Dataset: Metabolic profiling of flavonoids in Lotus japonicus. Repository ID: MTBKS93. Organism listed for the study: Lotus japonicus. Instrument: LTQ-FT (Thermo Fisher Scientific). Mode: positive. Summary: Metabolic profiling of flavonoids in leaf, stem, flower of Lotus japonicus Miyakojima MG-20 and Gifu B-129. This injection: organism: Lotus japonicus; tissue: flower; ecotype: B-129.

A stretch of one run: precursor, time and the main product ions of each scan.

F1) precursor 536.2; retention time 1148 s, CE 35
- 260.1 | 43
- 277.0 | 100
- 372.1 | 5
- 405.1 | 20
- 406.0 | 18
- 406.8 | 10
- 449.1 | 6
- 516.2 | 7
- 517.2 | 6
- 518.3 | 6

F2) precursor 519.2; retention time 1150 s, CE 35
- 163.0 | 5
- 259.4 | 16
- 260.0 | 100
- 324.9 | 22
- 356.5 | 8
- 421.0 | 15
- 421.7 | 54

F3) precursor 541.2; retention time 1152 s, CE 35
- 282.1 | 100

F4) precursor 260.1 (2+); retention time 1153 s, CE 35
- 97.1 | 9
- 122.1 | 53
- 127.0 | 7
- 140.1 | 100
- 144.1 | 10
- 145.0 | 12
- 162.9 | 9
- 182.1 | 9
- 224.2 | 11
- 242.0 | 23

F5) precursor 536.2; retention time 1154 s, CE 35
- 242.2 | 5
- 260.0 | 34
- 277.1 | 100
- 349.0 | 4
- 373.7 | 5
- 405.1 | 18
- 406.3 | 15
- 407.2 | 8
- 517.0 | 5
- 518.4 | 11

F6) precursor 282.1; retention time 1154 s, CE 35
- 101.0 | 16
- 185.1 | 100
- 200.9 | 42
- 214.8 | 60
- 231.9 | 28
- 232.6 | 31
- 233.3 | 22
- 245.2 | 21
- 263.2 | 20
- 282.1 | 16

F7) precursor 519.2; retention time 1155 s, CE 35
- 162.9 | 6
- 259.4 | 15
- 260.0 | 100
- 325.0 | 15
- 356.4 | 7
- 389.1 | 5
- 420.7 | 8
- 421.6 | 55

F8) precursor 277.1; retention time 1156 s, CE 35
- 163.0 | 8
- 260.0 | 100
- 261.1 | 9

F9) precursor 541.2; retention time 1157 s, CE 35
- 282.1 | 100
- 409.7 | 4

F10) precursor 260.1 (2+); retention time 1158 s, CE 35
- 98.0 | 10
- 122.1 | 50
- 127.0 | 8
- 140.0 | 100
- 144.0 | 13
- 145.0 | 15
- 163.0 | 7
- 182.1 | 8
- 224.1 | 13
- 242.1 | 31

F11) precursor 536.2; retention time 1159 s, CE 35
- 277.0 | 53
- 407.7 | 34
- 438.0 | 47
- 440.0 | 100
- 441.9 | 42
- 516.1 | 42
- 516.9 | 43
- 518.3 | 97
- 519.0 | 44
- 520.3 | 35

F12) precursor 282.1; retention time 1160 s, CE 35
- 185.2 | 46
- 195.1 | 26
- 201.2 | 44
- 232.3 | 100
- 233.2 | 22
- 234.5 | 24
- 240.0 | 17
- 258.6 | 17
- 264.9 | 18
- 271.7 | 15

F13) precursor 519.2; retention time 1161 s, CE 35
- 259.4 | 15
- 260.0 | 100
- 324.9 | 17
- 388.6 | 34
- 389.4 | 70
- 390.2 | 11
- 421.2 | 17
- 421.8 | 51
- 500.0 | 16
- 501.1 | 11

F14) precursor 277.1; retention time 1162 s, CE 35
- 162.9 | 11
- 259.5 | 11
- 260.1 | 100
- 261.0 | 10

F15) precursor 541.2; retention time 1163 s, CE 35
- 282.2 | 100
- 491.3 | 8
- 509.7 | 5

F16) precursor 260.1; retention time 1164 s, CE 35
- 98.0 | 13
- 122.1 | 61
- 126.2 | 8
- 140.0 | 100
- 144.1 | 14
- 145.0 | 15
- 163.0 | 9
- 182.2 | 9
- 224.1 | 12
- 242.1 | 28

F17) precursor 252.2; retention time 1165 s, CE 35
- 175.0 | 6
- 204.2 | 6
- 207.1 | 100
- 208.2 | 10
- 230.7 | 9

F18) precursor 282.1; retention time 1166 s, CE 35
- 185.1 | 47
- 195.2 | 100
- 201.0 | 58
- 232.4 | 66
- 240.0 | 35
- 241.0 | 44
- 242.0 | 29
- 246.5 | 29
- 249.1 | 36
- 265.1 | 39

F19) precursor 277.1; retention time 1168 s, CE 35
- 98.0 | 20
- 163.0 | 8
- 237.1 | 9
- 260.0 | 100
- 261.0 | 8

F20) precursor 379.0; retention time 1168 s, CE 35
- 309.9 | 100
- 311.0 | 14
- 312.0 | 32

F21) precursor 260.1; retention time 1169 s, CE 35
- 97.4 | 5
- 98.1 | 100
- 99.1 | 9
- 122.1 | 15
- 140.1 | 33
- 194.3 | 6
- 202.1 | 6
- 210.5 | 6
- 242.1 | 34
- 243.1 | 8

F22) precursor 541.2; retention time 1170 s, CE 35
- 282.1 | 100
- 409.3 | 5
- 410.3 | 6
- 411.0 | 7
- 523.0 | 4

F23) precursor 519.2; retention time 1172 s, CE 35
- 260.1 | 14
- 388.5 | 100
- 389.2 | 24
- 421.9 | 13

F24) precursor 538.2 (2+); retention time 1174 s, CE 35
- 279.3 | 7
- 408.5 | 100

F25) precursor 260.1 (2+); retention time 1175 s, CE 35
- 98.1 | 100
- 99.0 | 8
- 242.1 | 29

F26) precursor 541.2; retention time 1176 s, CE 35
- 282.1 | 100
- 408.9 | 8
- 409.7 | 21
- 410.8 | 10

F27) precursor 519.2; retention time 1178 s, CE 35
- 260.1 | 100
- 420.5 | 9
- 421.1 | 18
- 421.8 | 81

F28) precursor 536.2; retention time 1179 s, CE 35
- 210.5 | 57
- 277.2 | 77
- 324.3 | 65
- 373.2 | 58
- 409.0 | 65
- 439.5 | 100
- 447.4 | 98
- 491.7 | 66
- 517.4 | 63
- 519.0 | 44

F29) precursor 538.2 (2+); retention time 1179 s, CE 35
- 279.3 | 8
- 408.6 | 100

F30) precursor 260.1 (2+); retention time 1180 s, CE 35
- 98.0 | 100
- 99.0 | 6
- 242.1 | 26

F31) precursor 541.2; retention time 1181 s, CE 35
- 282.1 | 100
- 408.9 | 4
- 409.7 | 12
- 410.6 | 6

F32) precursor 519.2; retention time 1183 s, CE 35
- 260.1 | 100
- 420.8 | 9
- 421.7 | 90

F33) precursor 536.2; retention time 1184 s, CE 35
- 276.3 | 22
- 277.2 | 55
- 374.0 | 55
- 406.4 | 100
- 481.9 | 27
- 489.7 | 20
- 491.2 | 23
- 509.7 | 30
- 517.5 | 32
- 519.0 | 23

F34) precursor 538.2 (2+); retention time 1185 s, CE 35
- 279.2 | 7
- 408.6 | 100

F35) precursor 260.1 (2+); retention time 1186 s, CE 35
- 98.0 | 100
- 99.0 | 7
- 242.1 | 23

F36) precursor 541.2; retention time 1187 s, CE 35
- 282.2 | 100
- 408.8 | 4
- 409.8 | 18
- 410.8 | 10

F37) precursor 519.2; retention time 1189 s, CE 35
- 260.1 | 100
- 420.6 | 8
- 421.5 | 78
- 422.1 | 27

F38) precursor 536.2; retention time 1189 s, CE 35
- 373.9 | 73
- 406.3 | 85
- 407.3 | 51
- 428.1 | 95
- 430.3 | 76
- 447.1 | 80
- 453.3 | 100
- 489.3 | 67
- 494.2 | 98
- 518.1 | 64

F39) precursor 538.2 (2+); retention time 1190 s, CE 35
- 279.2 | 8
- 408.5 | 100

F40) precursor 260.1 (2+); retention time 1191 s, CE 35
- 98.0 | 100
- 99.0 | 7
- 242.1 | 31

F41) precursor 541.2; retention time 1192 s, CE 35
- 282.1 | 100
- 408.8 | 8
- 409.7 | 19
- 410.6 | 10

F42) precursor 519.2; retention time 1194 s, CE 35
- 242.1 | 4
- 260.0 | 96
- 325.0 | 5
- 420.8 | 11
- 421.6 | 100

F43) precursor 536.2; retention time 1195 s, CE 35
- 374.2 | 40
- 405.3 | 67
- 431.5 | 35
- 438.0 | 48
- 440.0 | 39
- 456.4 | 37
- 479.1 | 36
- 517.3 | 90
- 518.5 | 100
- 526.0 | 33

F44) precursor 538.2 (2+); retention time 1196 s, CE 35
- 279.2 | 6
- 408.6 | 100

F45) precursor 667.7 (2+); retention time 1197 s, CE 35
- 391.1 | 92
- 407.1 | 100
- 408.0 | 100
- 409.1 | 73
- 504.2 | 79
- 505.2 | 61
- 506.3 | 28
- 570.1 | 97
- 647.6 | 29
- 649.1 | 39

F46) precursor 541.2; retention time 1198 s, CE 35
- 282.1 | 100
- 408.8 | 6
- 409.7 | 20
- 410.6 | 7

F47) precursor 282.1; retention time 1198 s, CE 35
- 175.1 | 15
- 177.2 | 13
- 185.2 | 100
- 195.1 | 6
- 197.4 | 8
- 200.9 | 12
- 206.6 | 6
- 232.7 | 42
- 258.4 | 9
- 282.1 | 18

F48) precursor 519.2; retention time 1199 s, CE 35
- 260.1 | 100
- 420.9 | 21
- 421.7 | 86
- 499.4 | 4

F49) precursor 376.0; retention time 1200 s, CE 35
- 308.0 | 100
- 309.0 | 15

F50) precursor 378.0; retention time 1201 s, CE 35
- 308.0 | 6
- 309.2 | 25
- 310.0 | 100
- 311.0 | 15

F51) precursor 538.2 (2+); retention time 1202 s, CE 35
- 279.3 | 7
- 408.6 | 100

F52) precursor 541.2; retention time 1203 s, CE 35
- 282.1 | 100
- 409.4 | 9
- 410.0 | 4
- 410.7 | 5

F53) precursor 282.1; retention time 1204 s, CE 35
- 182.1 | 23
- 185.1 | 100
- 200.4 | 44
- 222.8 | 23
- 232.1 | 65
- 235.2 | 31
- 236.9 | 28
- 240.7 | 32
- 265.2 | 86
- 272.4 | 32

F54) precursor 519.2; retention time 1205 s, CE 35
- 260.1 | 92
- 355.1 | 49
- 357.1 | 54
- 370.9 | 58
- 373.0 | 86
- 388.3 | 64
- 389.7 | 100
- 421.3 | 59
- 422.2 | 60
- 500.2 | 71

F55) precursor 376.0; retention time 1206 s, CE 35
- 307.9 | 100
- 308.9 | 14

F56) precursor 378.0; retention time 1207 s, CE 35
- 308.0 | 5
- 309.1 | 22
- 309.9 | 100
- 310.9 | 13

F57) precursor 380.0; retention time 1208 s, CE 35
- 309.9 | 15
- 310.9 | 46
- 311.9 | 100
- 312.9 | 13

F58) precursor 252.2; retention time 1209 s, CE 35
- 175.0 | 6
- 204.0 | 4
- 207.0 | 100
- 208.1 | 10
- 230.7 | 17
- 231.6 | 9

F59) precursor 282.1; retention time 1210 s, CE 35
- 185.1 | 36
- 195.2 | 74
- 200.5 | 37
- 242.7 | 37
- 250.0 | 44
- 259.5 | 40
- 262.8 | 39
- 264.0 | 43
- 265.2 | 100
- 270.7 | 46

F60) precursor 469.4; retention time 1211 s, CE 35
- 235.2 | 53
- 311.2 | 57
- 322.1 | 55
- 338.8 | 59
- 339.6 | 41
- 340.4 | 78
- 349.0 | 89
- 373.0 | 100
- 421.8 | 50
- 451.1 | 50
